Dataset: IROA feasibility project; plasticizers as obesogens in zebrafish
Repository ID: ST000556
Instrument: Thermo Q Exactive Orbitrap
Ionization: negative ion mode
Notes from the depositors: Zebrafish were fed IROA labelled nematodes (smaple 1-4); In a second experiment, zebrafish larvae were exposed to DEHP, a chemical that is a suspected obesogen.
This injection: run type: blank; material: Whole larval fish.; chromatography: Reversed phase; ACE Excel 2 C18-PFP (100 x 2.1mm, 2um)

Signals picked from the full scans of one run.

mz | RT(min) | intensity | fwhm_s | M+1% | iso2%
211.970 | 0.72 | 2.4e4 | 1 | - | -
170.834 | 0.73 | 1.4e5 | 3 | - | -
153.868 | 0.73 | 1.1e5 | 2 | - | -
172.831 | 0.73 | 1.1e5 | 2 | - | -
158.847 | 0.73 | 1.0e5 | 2 | - | -
168.836 | 0.73 | 9.7e4 | 2 | - | -
155.866 | 0.73 | 7.4e4 | 2 | - | -
166.833 | 0.73 | 7.0e4 | 1 | - | -
82.954 | 0.73 | 6.6e4 | 1 | - | -
220.939 | 0.73 | 5.6e4 | 1 | - | -
223.067 | 0.73 | 5.5e4 | 2 | - | -
174.840 | 0.73 | 5.1e4 | 4 | - | -
171.847 | 0.73 | 4.9e4 | 1 | - | -
174.828 | 0.73 | 4.4e4 | 1 | - | -
161.842 | 0.73 | 4.1e4 | 1 | - | -
236.968 | 0.73 | 3.8e4 | 1 | - | -
166.854 | 0.73 | 3.8e4 | 1 | - | -
186.841 | 0.73 | 3.8e4 | 2 | - | -
148.891 | 0.73 | 3.4e4 | 1 | - | -
173.843 | 0.73 | 2.4e4 | 1 | - | -
132.868 | 0.73 | 4.0e4 | 14 | - | -
244.972 | 0.73 | 3.5e4 | 4 | - | -
206.789 | 0.73 | 3.4e4 | 1 | - | -
134.865 | 0.73 | 3.4e4 | 22 | - | -
146.966 | 0.73 | 2.7e4 | 1 | - | -
136.877 | 0.73 | 2.6e4 | 3 | - | -
256.975 | 0.73 | 2.3e4 | 2 | - | -
180.876 | 0.73 | 2.1e4 | 1 | - | -
107.986 | 0.73 | 2.0e4 | 2 | - | -
178.834 | 0.73 | 1.8e5 | 3 | - | -
176.836 | 0.73 | 1.7e5 | 4 | - | -
174.986 | 0.73 | 9.8e4 | 3 | - | -
221.851 | 0.73 | 7.0e4 | 3 | - | -
180.830 | 0.73 | 5.0e4 | 3 | - | -
187.861 | 0.73 | 3.1e4 | 1 | - | -
188.001 | 0.73 | 1.7e4 | 1 | - | -
223.848 | 0.74 | 6.6e4 | 3 | - | -
173.990 | 0.74 | 6.1e4 | 2 | - | -
184.006 | 0.74 | 2.4e4 | 3 | - | -
118.051 | 0.74 | 2.3e4 | 2 | - | -
126.000 | 0.74 | 1.8e4 | 2 | - | -
215.033 | 0.74 | 1.2e5 | 3 | 12 | -
78.918 | 0.74 | 1.1e5 | 2 | - | -
141.995 | 0.74 | 8.9e4 | 2 | - | -
241.758 | 0.74 | 5.9e4 | 2 | - | -
200.805 | 0.74 | 5.4e4 | 4 | - | -
218.993 | 0.74 | 4.6e4 | 2 | - | -
98.966 | 0.74 | 4.2e4 | 4 | - | -
239.760 | 0.74 | 4.1e4 | 2 | - | -
243.754 | 0.74 | 4.0e4 | 2 | - | -
138.875 | 0.74 | 3.3e4 | 3 | - | -
130.017 | 0.74 | 2.4e4 | 1 | - | -
103.001 | 0.74 | 2.0e4 | 1 | - | -
190.998 | 0.75 | 1.8e5 | 2 | - | -
142.991 | 0.75 | 1.6e5 | 2 | - | -
190.002 | 0.75 | 1.2e5 | 2 | - | -
290.015 | 0.75 | 7.7e4 | 1 | - | -
234.008 | 0.75 | 7.4e4 | 1 | - | -
235.005 | 0.75 | 6.5e4 | 1 | - | -
291.013 | 0.75 | 6.3e4 | 1 | - | -
175.009 | 0.75 | 5.5e4 | 2 | - | -
221.009 | 0.75 | 4.6e4 | 2 | - | -
131.013 | 0.75 | 4.2e4 | 2 | - | -
203.799 | 0.75 | 4.2e4 | 4 | - | -
220.012 | 0.75 | 3.5e4 | 2 | - | -
217.997 | 0.75 | 3.1e4 | 2 | - | -
139.001 | 0.75 | 2.7e4 | 2 | - | -
178.879 | 0.75 | 2.6e4 | 3 | - | -
244.016 | 0.75 | 2.1e4 | 1 | - | -
217.000 | 0.75 | 1.9e4 | 2 | - | -
227.996 | 0.75 | 1.8e4 | 2 | - | -
96.987 | 0.75 | 1.7e4 | 1 | - | -
133.998 | 0.75 | 1.7e4 | 2 | - | -
108.902 | 0.75 | 1.7e4 | 1 | - | -
219.027 | 0.75 | 1.6e4 | 1 | - | -
245.012 | 0.75 | 1.2e5 | 2 | - | -
90.992 | 0.75 | 1.2e5 | 1 | - | -
214.014 | 0.75 | 8.8e4 | 2 | - | -
113.988 | 0.75 | 7.1e4 | 3 | - | -
213.018 | 0.75 | 6.4e4 | 2 | - | -
289.020 | 0.75 | 4.7e4 | 1 | - | -
258.021 | 0.75 | 2.8e4 | 1 | - | -
257.024 | 0.75 | 2.6e4 | 1 | - | -
229.882 | 0.75 | 2.4e4 | 1 | - | -
158.991 | 0.75 | 2.3e4 | 2 | - | -
200.009 | 0.75 | 2.1e4 | 2 | - | -
188.985 | 0.75 | 2.0e4 | 1 | - | -
231.879 | 0.75 | 2.0e4 | 1 | - | -
105.017 | 0.75 | 7.6e4 | 2 | - | -
172.005 | 0.75 | 6.7e4 | 3 | - | -
174.941 | 0.75 | 5.5e4 | 4 | - | -
104.020 | 0.75 | 4.2e4 | 2 | - | -
217.029 | 0.75 | 3.8e4 | 3 | - | -
160.990 | 0.75 | 3.5e4 | 2 | - | -
128.892 | 0.75 | 2.2e4 | 1 | - | -
277.015 | 0.75 | 2.2e4 | 1 | - | -
149.947 | 0.75 | 2.2e4 | 3 | - | -
276.019 | 0.75 | 1.8e4 | 1 | - | -
158.920 | 0.75 | 1.7e4 | 3 | - | -
131.998 | 0.76 | 1.6e5 | 4 | - | -
189.002 | 0.76 | 1.2e5 | 1 | - | -
233.009 | 0.76 | 6.2e4 | 1 | - | -
188.006 | 0.76 | 5.9e4 | 1 | - | -
232.013 | 0.76 | 4.8e4 | 1 | - | -
230.975 | 0.76 | 4.6e4 | 6 | - | -
121.012 | 0.76 | 2.9e4 | 2 | - | -
207.013 | 0.76 | 2.8e4 | 2 | - | -
230.881 | 0.76 | 2.0e4 | 3 | - | -
144.869 | 0.76 | 1.9e5 | 4 | - | -
228.884 | 0.76 | 1.1e5 | 5 | - | -
76.958 | 0.76 | 9.6e4 | 5 | - | -
203.983 | 0.76 | 9.4e4 | 3 | - | -
266.859 | 0.76 | 5.2e4 | 3 | - | -
158.892 | 0.76 | 3.9e4 | 7 | - | -
88.901 | 0.76 | 3.5e4 | 3 | - | -
216.850 | 0.76 | 2.3e4 | 3 | - | -
130.889 | 0.76 | 2.3e4 | 1 | - | -
390.709 | 0.76 | 2.2e4 | 1 | - | -
214.999 | 0.76 | 2.0e4 | 3 | - | -
378.702 | 0.76 | 1.8e4 | 2 | - | -
262.864 | 0.77 | 1.6e5 | 3 | - | -
262.783 | 0.77 | 9.9e4 | 3 | - | -
280.906 | 0.77 | 8.7e4 | 4 | - | -
146.046 | 0.77 | 7.5e4 | 2 | - | -
344.801 | 0.77 | 7.5e4 | 3 | - | -
214.853 | 0.77 | 6.6e4 | 4 | - | -
320.743 | 0.77 | 3.4e4 | 2 | - | -
90.956 | 0.77 | 2.9e4 | 6 | - | -
214.883 | 0.77 | 2.7e4 | 5 | - | -
225.845 | 0.77 | 2.5e4 | 3 | - | -
330.771 | 0.77 | 2.2e4 | 3 | - | -
94.980 | 0.77 | 1.8e4 | 1 | - | -
206.822 | 0.77 | 1.8e4 | 2 | - | -
264.860 | 0.77 | 1.7e5 | 3 | - | -
118.952 | 0.77 | 1.0e5 | 5 | - | -
260.920 | 0.77 | 9.4e4 | 4 | - | -
84.008 | 0.77 | 8.2e4 | 9 | - | -
89.011 | 0.77 | 6.6e4 | 1 | - | -
260.787 | 0.77 | 6.5e4 | 3 | - | -
134.917 | 0.77 | 6.1e4 | 5 | - | -
215.996 | 0.77 | 6.0e4 | 4 | - | -
264.781 | 0.77 | 5.9e4 | 3 | - | -
342.803 | 0.77 | 5.6e4 | 3 | - | -
163.005 | 0.77 | 5.3e4 | 1 | - | -
212.886 | 0.77 | 4.3e4 | 4 | - | -
336.788 | 0.77 | 3.7e4 | 3 | - | -
208.899 | 0.77 | 3.5e4 | 4 | - | -
346.799 | 0.77 | 3.1e4 | 3 | - | -
229.963 | 0.77 | 2.9e4 | 7 | - | -
266.778 | 0.77 | 2.8e4 | 2 | - | -
338.784 | 0.77 | 2.7e4 | 3 | - | -
177.980 | 0.77 | 2.3e4 | 2 | - | -
362.920 | 0.77 | 1.9e4 | 2 | - | -
462.717 | 0.77 | 1.8e4 | 1 | - | -
482.878 | 0.77 | 1.8e4 | 1 | - | -
318.746 | 0.77 | 1.7e4 | 2 | - | -
282.823 | 0.77 | 1.6e4 | 5 | - | -
226.887 | 0.77 | 1.6e5 | 4 | - | -
119.947 | 0.77 | 1.5e5 | 3 | - | -
316.882 | 0.77 | 1.3e5 | 3 | - | -
536.897 | 0.77 | 1.2e5 | 4 | 13 | -
370.902 | 0.77 | 1.1e5 | 4 | - | -
338.864 | 0.77 | 9.8e4 | 3 | - | -
168.929 | 0.77 | 9.5e4 | 4 | - | -
318.879 | 0.77 | 9.4e4 | 3 | - | -
446.901 | 0.77 | 8.5e4 | 4 | - | -
340.938 | 0.77 | 8.0e4 | 6 | - | -
340.861 | 0.77 | 6.9e4 | 3 | - | -
172.970 | 0.77 | 6.6e4 | 12 | - | -
392.883 | 0.77 | 6.2e4 | 3 | - | -
212.856 | 0.77 | 5.8e4 | 5 | - | -
173.965 | 0.77 | 4.6e4 | 2 | - | -
126.903 | 0.77 | 4.1e4 | 6 | - | -
246.970 | 0.77 | 3.9e4 | 17 | - | -
135.030 | 0.77 | 3.7e4 | 2 | - | -
99.019 | 0.77 | 2.6e4 | 8 | - | -
170.926 | 0.77 | 2.6e4 | 4 | - | -
138.970 | 0.77 | 2.5e4 | 2 | - | -
404.756 | 0.77 | 2.3e4 | 2 | - | -
278.980 | 0.77 | 2.1e4 | 2 | - | -
270.814 | 0.77 | 2.1e4 | 3 | - | -
322.739 | 0.77 | 2.1e4 | 2 | - | -
205.983 | 0.77 | 2.0e4 | 3 | - | -
101.980 | 0.77 | 1.9e4 | 3 | - | -
134.943 | 0.77 | 1.8e4 | 2 | - | -
266.878 | 0.77 | 1.8e4 | 2 | - | -
332.768 | 0.77 | 1.7e4 | 1 | - | -
274.809 | 0.77 | 1.7e4 | 1 | - | -
154.928 | 0.78 | 8.6e4 | 7 | - | -
334.923 | 0.78 | 7.6e4 | 9 | - | -
288.840 | 0.78 | 6.0e4 | 3 | - | -
377.086 | 0.78 | 5.9e4 | 3 | - | -
222.947 | 0.78 | 5.0e4 | 11 | - | -
147.950 | 0.78 | 4.8e4 | 5 | - | -
121.944 | 0.78 | 4.6e4 | 4 | - | -
372.898 | 0.78 | 3.8e4 | 3 | - | -
120.949 | 0.78 | 3.3e4 | 3 | - | -
358.948 | 0.78 | 2.9e4 | 5 | - | -
174.088 | 0.78 | 2.8e4 | 2 | - | -
400.762 | 0.78 | 2.6e4 | 2 | - | -
282.902 | 0.78 | 2.5e4 | 4 | - | -
452.916 | 0.78 | 2.2e4 | 2 | - | -
396.823 | 0.78 | 2.2e4 | 2 | - | -
398.821 | 0.78 | 1.9e4 | 3 | - | -
278.830 | 0.78 | 9.0e4 | 4 | - | -
648.875 | 0.78 | 5.5e4 | 6 | - | -
276.832 | 0.78 | 4.9e4 | 4 | - | -
128.901 | 0.78 | 2.8e4 | 5 | - | -
156.925 | 0.78 | 2.6e4 | 6 | - | -
208.937 | 0.78 | 2.5e4 | 4 | - | -
394.881 | 0.78 | 2.4e4 | 2 | - | -
431.105 | 0.78 | 2.2e4 | 2 | - | -
186.892 | 0.78 | 1.7e4 | 7 | - | -
145.963 | 0.78 | 1.7e4 | 4 | - | -
198.888 | 0.78 | 4.3e4 | 5 | - | -
314.947 | 0.78 | 3.2e4 | 3 | - | -
272.813 | 0.78 | 2.9e4 | 3 | - | -
210.972 | 0.78 | 2.2e4 | 2 | - | -
266.906 | 0.78 | 1.7e4 | 2 | - | -
128.981 | 0.79 | 1.3e5 | 17 | - | -
280.826 | 0.79 | 5.9e4 | 4 | - | -
379.084 | 0.79 | 2.4e4 | 2 | - | -
332.847 | 0.79 | 1.9e4 | 4 | - | -
386.867 | 0.79 | 1.9e4 | 1 | - | -
89.075 | 0.80 | 1.4e5 | 2 | - | -
177.844 | 0.80 | 3.7e4 | 2 | - | -
231.978 | 0.80 | 2.1e4 | 3 | - | -
254.904 | 0.80 | 1.7e4 | 5 | - | -
88.899 | 0.80 | 1.2e5 | 2 | - | -
138.965 | 0.80 | 6.4e4 | 17 | - | -
130.952 | 0.80 | 4.6e4 | 5 | - | -
222.886 | 0.80 | 4.1e4 | 8 | - | -
125.873 | 0.80 | 4.1e4 | 5 | - | -
221.852 | 0.80 | 3.0e4 | 1 | - | -
209.834 | 0.80 | 2.8e4 | 6 | - | -
161.850 | 0.80 | 2.0e4 | 4 | - | -
126.980 | 0.80 | 1.8e4 | 2 | - | -
205.840 | 0.80 | 9.4e4 | 7 | - | -
179.842 | 0.80 | 4.1e4 | 6 | - | -
223.849 | 0.80 | 3.4e4 | 3 | - | -
224.883 | 0.80 | 2.6e4 | 5 | - | -
127.870 | 0.80 | 2.5e4 | 2 | - | -
187.873 | 0.80 | 2.1e4 | 2 | - | -
225.847 | 0.80 | 2.0e4 | 2 | - | -
346.817 | 0.80 | 1.7e4 | 2 | - | -
126.881 | 0.80 | 1.7e4 | 2 | - | -
116.025 | 0.80 | 1.7e4 | 1 | - | -
96.960 | 0.81 | 7.9e4 | 66 | - | -
83.024 | 0.81 | 6.5e4 | 68 | - | -
230.899 | 0.81 | 5.7e4 | 8 | - | -
184.970 | 0.81 | 5.4e4 | 5 | - | -
288.859 | 0.81 | 3.7e4 | 4 | - | -
194.931 | 0.81 | 2.4e4 | 3 | - | -
140.986 | 0.81 | 2.1e4 | 3 | - | -
134.990 | 0.81 | 1.8e4 | 4 | - | -
193.840 | 0.81 | 1.7e4 | 2 | - | -
82.954 | 0.81 | 1.7e5 | 3 | - | -
208.947 | 0.81 | 4.0e4 | 18 | - | -
296.890 | 0.81 | 2.4e4 | 2 | - | -
163.847 | 0.81 | 1.9e4 | 2 | - | -
296.872 | 0.81 | 1.8e4 | 1 | - | -
84.951 | 0.81 | 6.7e4 | 2 | - | -
211.981 | 0.81 | 4.0e4 | 12 | - | -
149.009 | 0.81 | 3.6e4 | 5 | - | -
144.975 | 0.81 | 3.3e4 | 20 | - | -
140.913 | 0.81 | 3.1e4 | 3 | - | -
170.871 | 0.81 | 2.8e4 | 7 | - | -
188.907 | 0.81 | 2.6e4 | 6 | - | -
142.910 | 0.81 | 2.4e4 | 2 | - | -
88.902 | 0.82 | 7.2e4 | 2 | - | -
236.916 | 0.82 | 5.6e4 | 5 | - | -
252.907 | 0.82 | 4.4e4 | 13 | - | -
238.931 | 0.82 | 3.8e4 | 6 | - | -
181.838 | 0.82 | 2.6e4 | 3 | - | -
286.860 | 0.82 | 2.4e4 | 5 | - | -
215.022 | 0.82 | 1.8e4 | 3 | - | -
320.894 | 0.82 | 1.7e4 | 1 | - | -
152.986 | 0.82 | 1.9e5 | 3 | 3 | -
170.944 | 0.82 | 4.4e4 | 8 | - | -
530.880 | 0.82 | 3.4e4 | 22 | - | -
118.992 | 0.82 | 2.3e4 | 7 | - | -
172.868 | 0.82 | 2.2e4 | 6 | - | -
320.924 | 0.82 | 1.9e4 | 3 | - | -
214.934 | 0.83 | 3.8e4 | 6 | - | -
88.965 | 0.83 | 1.4e5 | 3 | - | -
87.003 | 0.83 | 6.2e4 | 2 | - | -
105.019 | 0.83 | 3.5e4 | 2 | - | -
274.889 | 0.84 | 3.0e4 | 8 | - | -
298.886 | 0.84 | 2.6e4 | 6 | - | -
238.913 | 0.84 | 2.1e4 | 4 | - | -
86.007 | 0.84 | 2.5e4 | 3 | - | -
207.836 | 0.85 | 8.1e4 | 7 | - | -
255.822 | 0.85 | 7.4e4 | 9 | - | -
232.915 | 0.85 | 4.8e4 | 14 | - | -
248.960 | 0.85 | 4.0e4 | 24 | - | -
127.999 | 0.85 | 2.1e4 | 4 | - | -
234.912 | 0.85 | 2.0e4 | 3 | - | -
268.953 | 0.85 | 4.4e4 | 22 | - | -
166.924 | 0.86 | 1.0e5 | 17 | - | -
208.917 | 0.86 | 6.4e4 | 18 | - | -
178.884 | 0.86 | 4.6e4 | 15 | - | -
132.967 | 0.86 | 2.7e4 | 3 | - | -
112.989 | 0.86 | 2.4e4 | 4 | - | -
440.884 | 0.86 | 2.2e4 | 9 | - | -
138.929 | 0.86 | 1.8e4 | 6 | - | -
431.105 | 0.86 | 1.9e5 | 3 | 18 | -
377.086 | 0.86 | 1.7e5 | 3 | 16 | 35
246.944 | 0.86 | 3.9e4 | 18 | - | -
115.015 | 0.86 | 2.8e4 | 9 | - | -
455.102 | 0.86 | 2.2e4 | 3 | - | -
445.074 | 0.86 | 2.2e4 | 2 | - | -
341.108 | 0.87 | 8.1e4 | 3 | - | -
136.932 | 0.87 | 6.1e4 | 15 | - | -
100.988 | 0.87 | 4.4e4 | 9 | - | -
259.816 | 0.87 | 2.9e4 | 8 | - | -
257.819 | 0.87 | 7.9e4 | 9 | - | -
114.019 | 0.87 | 4.9e4 | 23 | - | -
142.996 | 0.87 | 2.4e4 | 2 | - | -
210.914 | 0.88 | 2.0e4 | 8 | - | -
113.035 | 0.88 | 1.9e4 | 2 | - | -
133.992 | 0.88 | 8.3e4 | 3 | - | -
345.002 | 0.88 | 2.7e4 | 3 | - | -
89.024 | 0.88 | 2.0e4 | 3 | - | -
343.995 | 0.88 | 6.7e4 | 3 | - | -
136.909 | 0.88 | 2.6e4 | 8 | - | -
186.986 | 0.88 | 2.5e4 | 2 | - | -
91.058 | 0.89 | 1.5e5 | 1 | - | -
180.900 | 0.89 | 3.8e4 | 16 | - | -
210.972 | 0.89 | 2.6e4 | 3 | - | -
231.978 | 0.89 | 2.6e4 | 4 | - | -
137.981 | 0.89 | 2.0e4 | 9 | - | -
138.031 | 0.89 | 1.8e4 | 5 | - | -
169.058 | 0.90 | 3.6e4 | 2 | - | -
193.036 | 0.90 | 3.2e4 | 2 | - | -
120.002 | 0.90 | 2.4e4 | 3 | - | -
232.974 | 0.90 | 9.4e4 | 7 | - | -
148.954 | 0.90 | 4.2e4 | 28 | - | -
180.881 | 0.90 | 1.9e4 | 4 | - | -
269.055 | 0.90 | 1.8e4 | 2 | - | -
91.059 | 0.90 | 1.9e5 | 1 | - | -
201.068 | 0.90 | 1.6e5 | 2 | 5 | -
191.040 | 0.90 | 1.0e5 | 2 | - | -
245.057 | 0.90 | 5.3e4 | 2 | - | -
263.038 | 0.90 | 2.5e4 | 3 | - | -
231.956 | 0.91 | 1.9e4 | 2 | - | -
136.863 | 0.91 | 1.8e4 | 2 | - | -
97.004 | 0.91 | 1.7e4 | 3 | - | -
224.962 | 0.91 | 4.6e4 | 22 | - | -
418.904 | 0.92 | 1.0e5 | 63 | - | -
134.990 | 0.92 | 3.4e4 | 3 | - | -
114.989 | 0.92 | 2.3e4 | 7 | - | -
148.989 | 0.92 | 1.7e4 | 3 | - | -
89.075 | 0.92 | 1.2e5 | 2 | - | -
212.966 | 0.92 | 1.9e4 | 7 | - | -
92.928 | 0.93 | 1.3e5 | 4 | - | -
199.981 | 0.93 | 1.9e4 | 2 | - | -
178.957 | 0.93 | 2.7e4 | 27 | - | -
84.990 | 0.95 | 1.4e5 | 63 | - | -
284.918 | 0.95 | 4.4e4 | 59 | - | -
98.948 | 0.95 | 4.1e4 | 4 | - | -
100.946 | 0.95 | 2.4e4 | 3 | - | -
88.902 | 0.96 | 7.6e4 | 3 | - | -
100.985 | 0.97 | 2.4e4 | 8 | - | -
102.020 | 0.98 | 3.2e4 | 13 | - | -
290.933 | 0.98 | 1.8e4 | 7 | - | -
215.033 | 0.99 | 4.4e4 | 2 | - | -
88.899 | 0.99 | 1.5e5 | 3 | - | -
135.971 | 1.00 | 6.7e4 | 2 | - | -
100.988 | 1.00 | 4.8e4 | 5 | - | -
89.077 | 1.00 | 2.9e4 | 2 | - | -
112.989 | 1.00 | 2.4e4 | 4 | - | -
88.965 | 1.00 | 1.4e5 | 10 | - | -
100.988 | 1.01 | 5.6e4 | 6 | - | -
89.075 | 1.02 | 1.7e5 | 5 | - | -
328.907 | 1.02 | 2.6e4 | 12 | - | -
157.979 | 1.02 | 2.2e4 | 6 | - | -
318.829 | 1.02 | 1.7e4 | 3 | - | -
231.932 | 1.02 | 1.7e4 | 3 | - | -
88.901 | 1.03 | 6.7e4 | 1 | - | -
164.957 | 1.03 | 5.5e4 | 60 | - | -
310.931 | 1.03 | 2.3e4 | 16 | - | -
133.014 | 1.05 | 1.7e5 | 3 | - | -
146.046 | 1.06 | 2.5e4 | 1 | - | -
89.076 | 1.08 | 8.3e4 | 3 | - | -
242.943 | 1.10 | 1.1e5 | 22 | 5 | -
78.958 | 1.10 | 2.2e4 | 12 | - | -
88.965 | 1.10 | 1.4e5 | 8 | - | -
308.915 | 1.10 | 2.4e4 | 16 | - | -
89.075 | 1.12 | 1.1e5 | 1 | - | -
88.899 | 1.12 | 1.1e5 | 2 | - | -
156.962 | 1.13 | 2.3e4 | 7 | - | -
219.893 | 1.13 | 2.2e4 | 5 | - | -
100.988 | 1.13 | 6.3e4 | 4 | - | -
103.003 | 1.14 | 1.2e5 | 4 | - | -
89.010 | 1.15 | 1.4e5 | 10 | - | -
178.977 | 1.15 | 3.1e4 | 20 | - | -
88.901 | 1.17 | 4.2e4 | 1 | - | -
116.035 | 1.17 | 3.2e4 | 4 | - | -
117.019 | 1.17 | 3.1e4 | 2 | - | -
100.988 | 1.19 | 4.8e4 | 2 | - | -
